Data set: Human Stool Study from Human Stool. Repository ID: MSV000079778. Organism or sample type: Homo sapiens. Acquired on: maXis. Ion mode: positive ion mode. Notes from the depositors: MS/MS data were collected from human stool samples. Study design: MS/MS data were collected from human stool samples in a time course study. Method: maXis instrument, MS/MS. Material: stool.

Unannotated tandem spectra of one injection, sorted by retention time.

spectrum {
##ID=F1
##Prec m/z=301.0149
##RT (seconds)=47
- [107.060,8]
- [108.068,24]
- [169.063,10]
- [185.081,46]
- [186.089,100]
- [204.031,15]
- [219.043,9]
- [221.058,51]
- [222.061,10]
- [223.055,23]
}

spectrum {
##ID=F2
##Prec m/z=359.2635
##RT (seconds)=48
- [129.102,100]
- [143.043,25]
- [159.078,25]
- [179.103,26]
- [185.063,32]
- [188.072,26]
- [221.059,34]
- [228.093,26]
- [234.073,33]
- [269.128,34]
}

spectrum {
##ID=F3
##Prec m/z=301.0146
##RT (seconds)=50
- [107.060,15]
- [108.068,35]
- [185.082,60]
- [186.089,100]
- [187.092,13]
- [204.031,17]
- [219.041,8]
- [221.057,54]
- [222.062,10]
- [223.055,22]
}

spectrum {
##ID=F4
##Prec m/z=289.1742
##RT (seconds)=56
- [100.078,18]
- [129.100,19]
- [132.104,26]
- [136.072,23]
- [146.100,18]
- [152.067,20]
- [214.084,18]
- [215.085,19]
- [217.103,18]
- [289.174,100]
}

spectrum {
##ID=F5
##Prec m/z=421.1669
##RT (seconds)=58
- [129.099,37]
- [136.074,23]
- [146.061,22]
- [147.045,26]
- [178.085,27]
- [187.144,24]
- [188.069,100]
- [201.125,24]
- [217.082,22]
- [421.161,64]
}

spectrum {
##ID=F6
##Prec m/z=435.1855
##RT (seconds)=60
- [96.046,17]
- [129.100,19]
- [146.058,29]
- [188.070,100]
- [189.072,23]
- [205.091,21]
- [230.044,18]
- [286.098,23]
- [287.111,18]
- [435.182,62]
}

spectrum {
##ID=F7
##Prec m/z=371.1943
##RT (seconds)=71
- [130.066,24]
- [137.058,23]
- [138.057,24]
- [140.109,24]
- [147.075,26]
- [187.107,29]
- [208.017,23]
- [237.118,29]
- [369.131,23]
- [371.195,100]
}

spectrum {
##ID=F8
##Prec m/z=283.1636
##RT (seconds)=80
- [96.043,26]
- [120.077,22]
- [137.074,23]
- [161.069,22]
- [163.086,24]
- [165.051,32]
- [183.111,78]
- [197.132,24]
- [249.084,23]
- [283.164,100]
}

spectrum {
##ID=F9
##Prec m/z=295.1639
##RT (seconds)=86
- [115.083,27]
- [120.083,30]
- [123.043,100]
- [129.101,17]
- [136.076,44]
- [138.068,20]
- [149.003,24]
- [165.054,43]
- [195.118,22]
- [248.117,17]
}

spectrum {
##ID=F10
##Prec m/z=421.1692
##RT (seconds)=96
- [154.061,24]
- [199.074,20]
- [222.098,19]
- [224.090,24]
- [270.117,19]
- [319.098,19]
- [328.142,23]
- [331.222,28]
- [357.217,18]
- [421.166,100]
}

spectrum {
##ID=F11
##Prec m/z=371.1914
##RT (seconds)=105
- [96.045,20]
- [98.062,24]
- [169.093,17]
- [187.104,27]
- [229.152,21]
- [233.111,16]
- [242.108,15]
- [278.154,16]
- [335.132,19]
- [371.192,100]
}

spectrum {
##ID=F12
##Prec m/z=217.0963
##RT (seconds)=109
- [117.069,9]
- [127.055,6]
- [130.062,11]
- [133.055,7]
- [143.073,24]
- [144.080,100]
- [145.082,21]
- [146.062,7]
- [146.085,6]
- [155.062,8]
}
